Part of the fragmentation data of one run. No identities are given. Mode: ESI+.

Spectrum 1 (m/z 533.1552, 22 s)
182.0331[14],191.0388[37],200.0441[20],263.0599[20],272.0653[44],281.0700[22],321.0481[13],344.0864[13],353.0916[37],362.0963[100]

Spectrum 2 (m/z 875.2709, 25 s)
353.0933[3],362.0967[100],363.1010[7],364.0926[3],533.1540[12],533.6550[6]

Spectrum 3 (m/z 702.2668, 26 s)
145.0489[18],163.0598[49],272.0653[13],281.0717[6],325.1129[18],343.1243[5],353.0895[19],362.0964[100],363.0999[7],365.1039[12]

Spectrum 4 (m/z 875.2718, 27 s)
353.0905[5],362.0964[100],363.0995[7],364.0904[3],533.1537[12],533.6552[6]

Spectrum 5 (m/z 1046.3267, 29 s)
163.0609[5],325.1157[6],343.1234[5],362.0965[100],363.0983[7],365.1044[15],366.1371[5],533.1544[41],533.6584[18],534.1556[6]

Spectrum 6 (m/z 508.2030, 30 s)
103.0573[3],120.0808[100],121.0828[7],131.0485[4],149.0578[10],166.0851[71],166.1154[3],167.0869[4],204.0859[4],365.1084[12]

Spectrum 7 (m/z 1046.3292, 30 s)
163.0598[5],325.1136[5],343.1225[5],362.0973[100],363.0985[7],365.1050[22],366.1380[5],533.1536[46],533.6561[15],534.1487[6]

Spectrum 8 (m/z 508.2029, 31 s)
118.0656[3],120.0803[100],121.0849[7],131.0506[5],145.0446[3],149.0562[4],166.0855[66],167.0881[9],168.0654[4],365.1044[20]

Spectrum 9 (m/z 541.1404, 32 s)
145.0483[18],174.9711[9],198.9682[15],271.0441[13],277.0006[100],295.0114[14],319.0105[10],379.0338[16],397.0404[40],398.0502[12]

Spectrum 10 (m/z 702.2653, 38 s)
127.0359[4],145.0493[18],163.0594[35],272.0645[16],325.1107[15],343.1283[4],353.0933[14],362.0965[100],363.0958[7],365.1060[21]

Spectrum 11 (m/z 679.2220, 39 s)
261.0356[3],279.0354[4],337.1042[16],338.1046[3],351.0579[3],362.0937[11],365.1063[100],366.1104[22],367.1124[5],429.4682[3]

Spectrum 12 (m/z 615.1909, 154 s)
204.0133[2],279.0845[3],301.0731[21],302.0771[3],337.1046[100],337.1683[2],338.1098[18],466.0087[2],506.0700[2],515.9731[2]

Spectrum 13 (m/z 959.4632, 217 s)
183.1479[28],189.1255[9],211.1441[29],286.1758[100],287.1806[19],288.1788[8],385.2434[9],788.1185[6],858.9207[5],912.1832[4]

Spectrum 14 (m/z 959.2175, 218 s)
183.1496[17],184.1511[5],189.1231[10],211.1446[25],286.1754[100],287.1808[17],385.2452[8],858.3893[6],858.6717[6],858.8998[7]

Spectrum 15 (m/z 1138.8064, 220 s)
183.1480[11],211.1399[19],233.1694[11],286.1790[100],365.1018[11],385.2452[21],682.2599[8],1014.2328[9],1119.7882[8],1134.7969[9]

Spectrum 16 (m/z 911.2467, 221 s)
120.0808[8],183.1488[27],189.1221[16],211.1431[16],233.1633[21],234.1681[6],261.1569[11],286.1766[100],287.1772[10],332.2005[5]

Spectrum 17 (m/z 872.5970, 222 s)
129.1044[14],157.1327[50],183.1498[40],185.1287[12],189.1239[9],211.1424[23],244.0928[15],286.1747[100],287.1768[12],428.2203[7]

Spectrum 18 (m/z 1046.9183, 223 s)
86.0957[6],183.1514[12],184.1500[11],211.1436[18],286.1764[100],287.1807[15],940.4807[7],960.8837[6],985.6875[7],1006.2246[6]

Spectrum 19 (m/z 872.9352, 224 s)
86.0942[11],157.1326[69],158.1372[11],183.1491[40],185.1292[12],189.1222[13],211.1431[44],244.0948[20],286.1753[100],287.1830[20]

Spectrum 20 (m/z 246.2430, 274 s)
84.9378[9],106.0849[9],110.1051[10],134.0973[7],136.1302[7],150.9453[9],190.9499[8],228.2336[12],232.9638[8],246.2400[100]

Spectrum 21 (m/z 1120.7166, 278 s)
183.1516[49],211.1441[60],226.1176[100],268.1640[53],340.1609[45],367.2324[50],410.2402[46],453.2441[41],473.2406[43],566.3318[41]

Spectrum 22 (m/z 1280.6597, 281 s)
211.1438[62],226.1186[73],268.1639[45],367.2319[68],410.2390[53],453.2474[51],566.3298[65],578.2957[48],1136.1055[100],1136.6145[50]

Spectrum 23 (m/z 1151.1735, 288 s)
183.1501[51],211.1427[50],226.1183[100],244.1642[38],410.2419[45],453.2455[35],465.2138[37],473.2434[43],584.3060[60],584.8103[41]

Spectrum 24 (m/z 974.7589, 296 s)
136.0740[21],169.1312[21],183.1481[65],198.1223[21],211.1436[60],226.1171[100],245.1277[23],268.1637[29],323.1701[29],436.2530[21]

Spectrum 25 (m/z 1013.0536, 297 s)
129.1034[14],169.1324[19],183.1483[39],197.1296[13],198.1216[19],211.1434[46],226.1192[100],245.1258[14],323.1735[16],697.3680[14]

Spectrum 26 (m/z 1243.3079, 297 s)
183.1492[31],211.1431[50],217.1348[21],226.1197[100],318.1406[19],410.2421[20],436.2538[36],453.2460[20],473.2327[20],566.3281[18]

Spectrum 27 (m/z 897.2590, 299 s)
136.0753[24],183.1485[40],198.1253[23],211.1443[44],217.1326[16],226.1178[100],339.2044[15],340.1611[15],436.2549[21],453.2446[19]

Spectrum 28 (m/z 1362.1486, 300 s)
183.1487[57],211.1427[53],226.1166[100],268.1633[40],323.1718[39],436.2487[31],473.2383[33],480.3177[37],511.2870[36],1143.6460[32]

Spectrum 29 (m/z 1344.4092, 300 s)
183.1477[34],211.1442[36],226.1186[100],268.1674[34],323.1699[20],436.2556[27],453.2444[22],473.2414[19],1059.6094[19],1143.6456[22]

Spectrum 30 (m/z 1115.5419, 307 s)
183.1494[55],198.1209[24],211.1420[42],226.1194[100],268.1634[31],323.1718[23],340.1669[24],354.1759[26],598.3095[23],624.3781[20]

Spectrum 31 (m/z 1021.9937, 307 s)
183.1501[47],198.1234[20],211.1431[35],226.1175[100],245.1285[18],261.1241[16],323.1714[20],410.2388[17],436.2585[19],578.3260[16]

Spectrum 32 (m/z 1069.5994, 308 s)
183.1483[34],211.1431[36],226.1178[100],323.1715[34],339.2020[18],354.1773[17],436.2560[31],624.3683[20],640.3682[18],640.8801[22]

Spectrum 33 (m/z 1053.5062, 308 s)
155.1173[23],183.1481[47],203.1200[42],211.1420[44],226.1180[100],323.1711[26],354.1760[29],436.2548[28],511.2860[24],624.3693[27]

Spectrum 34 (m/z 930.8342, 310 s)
101.0709[29],183.1474[49],197.1276[41],198.1256[29],211.1436[63],217.1337[30],226.1201[100],309.1542[31],323.1699[32],354.1803[28]

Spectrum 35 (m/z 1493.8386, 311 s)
183.1490[39],211.1453[33],226.1189[100],268.1285[54],286.1410[34],381.2144[83],399.2243[50],436.2563[78],507.2318[34],511.2903[35]

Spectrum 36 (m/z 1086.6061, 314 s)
183.1506[49],211.1444[55],226.1188[100],268.1288[60],286.1384[51],323.1717[42],354.1770[44],371.2277[40],399.2258[42],436.2556[42]

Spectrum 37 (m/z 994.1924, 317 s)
101.0700[24],169.1326[18],183.1472[42],211.1431[35],226.1179[100],261.1250[17],323.1729[27],340.1548[20],453.2398[19],511.2895[18]

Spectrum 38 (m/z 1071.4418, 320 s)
169.0960[23],183.1481[50],211.1423[83],226.1196[100],323.1720[30],354.1805[21],436.2599[33],453.2441[27],511.2891[26],624.3660[24]

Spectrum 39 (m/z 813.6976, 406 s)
91.0602[4],98.9834[6],184.0733[100],185.0730[12],207.9995[10],310.8526[4],341.3065[4],356.2589[4],536.9608[4],579.0825[5]

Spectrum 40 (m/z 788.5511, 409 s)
174.0485[4],184.0736[100],185.0814[6],294.9313[4],302.1157[5],535.8914[4],603.5358[29],604.2101[4],604.5334[20],605.5483[14]

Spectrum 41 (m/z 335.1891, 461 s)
150.0609[11],155.9872[11],167.9712[9],170.9966[11],182.9971[10],189.0036[20],227.0477[14],317.1821[92],318.1838[22],335.1895[100]

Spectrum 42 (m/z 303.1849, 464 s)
105.0671[6],139.0069[6],146.9937[6],147.1182[7],217.0732[6],256.8735[6],267.1659[30],268.1625[7],285.1720[30],303.1848[100]

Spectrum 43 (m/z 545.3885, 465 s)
104.1104[8],140.0723[11],154.9317[7],184.0803[9],317.1794[73],317.2264[8],318.1828[13],335.1901[100],336.1994[14],339.2263[8]

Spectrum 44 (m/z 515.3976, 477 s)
112.0278[27],149.0132[31],223.0503[55],231.1435[59],295.1935[37],313.2039[38],331.2171[100],350.2579[57],350.7613[37],387.2468[34]

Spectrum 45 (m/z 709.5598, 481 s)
184.0749[30],184.1105[4],225.0226[4],353.2652[100],354.2693[22],355.2645[6],365.1000[7],379.2820[97],380.2867[23],473.1907[3]

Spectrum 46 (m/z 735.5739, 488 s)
184.0730[40],185.0870[5],251.1174[3],337.2004[3],339.2234[3],379.2839[100],380.2861[20],381.2882[7],732.5541[4],733.5651[3]

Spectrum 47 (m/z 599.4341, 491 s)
184.0705[3],246.9125[4],263.0676[4],319.1971[23],320.1981[5],337.2062[100],338.2126[11],355.2197[22],356.2134[5],361.2727[4]

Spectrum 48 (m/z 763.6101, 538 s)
125.0018[3],164.0088[4],184.0744[100],185.0766[16],186.0770[4],203.1763[2],339.2888[5],603.5411[5],625.5201[20],626.5231[5]

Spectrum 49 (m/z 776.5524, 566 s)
184.0734[100],185.0746[14],283.9996[6],292.3032[7],387.2881[37],388.2885[12],389.2968[11],390.2759[12],603.5413[6],633.5867[13]

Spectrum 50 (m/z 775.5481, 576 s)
99.0798[8],117.0913[8],119.0870[7],175.1304[13],184.0741[100],331.2088[7],387.2959[18],447.2984[7],633.5865[7],679.4648[7]

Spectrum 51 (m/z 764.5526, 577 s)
164.0095[21],184.0729[100],185.0746[8],339.2964[7],385.2798[9],623.5029[10],625.5215[18],627.5333[32],721.4822[8],762.6072[9]

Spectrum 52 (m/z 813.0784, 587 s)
184.0735[100],233.1722[19],389.2478[13],505.3373[20],563.3708[13],564.3725[12],629.5511[12],679.4596[12],737.5089[16],795.5385[14]

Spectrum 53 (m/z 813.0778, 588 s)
117.0921[23],184.0729[100],313.1929[11],389.2506[12],447.2947[21],505.3333[14],621.4236[19],679.4583[23],737.4976[13],795.5494[12]

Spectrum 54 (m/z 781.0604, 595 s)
115.0753[6],184.0727[100],185.0741[7],319.2194[6],341.1966[6],417.2388[12],475.2881[12],533.3370[8],591.3677[8],649.4150[9]

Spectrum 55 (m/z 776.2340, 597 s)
223.0636[25],281.0500[21],285.0127[14],299.0626[54],355.0705[100],356.0699[32],357.0694[21],359.0304[45],371.1027[34],429.0941[18]

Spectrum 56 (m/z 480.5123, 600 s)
172.8633[7],173.0335[7],189.1205[7],226.2141[16],231.0646[7],243.2450[11],282.2802[26],284.3024[11],307.2791[8],480.5163[100]

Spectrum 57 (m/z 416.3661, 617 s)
123.0812[4],125.0869[4],150.0683[24],151.0750[100],152.0790[16],163.0765[5],164.0820[7],191.1076[27],205.1210[4],416.3660[17]

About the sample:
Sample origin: Homo sapiens
Mass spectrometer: maXis
Study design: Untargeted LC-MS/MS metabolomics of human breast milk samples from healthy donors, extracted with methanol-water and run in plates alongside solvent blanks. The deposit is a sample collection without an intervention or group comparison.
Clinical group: healthy
Method: positive ESI, C18 RP-UPLC, maXis Impact, 5 uL injection
Extract: methanol-water (4:1)
Material: breast milk
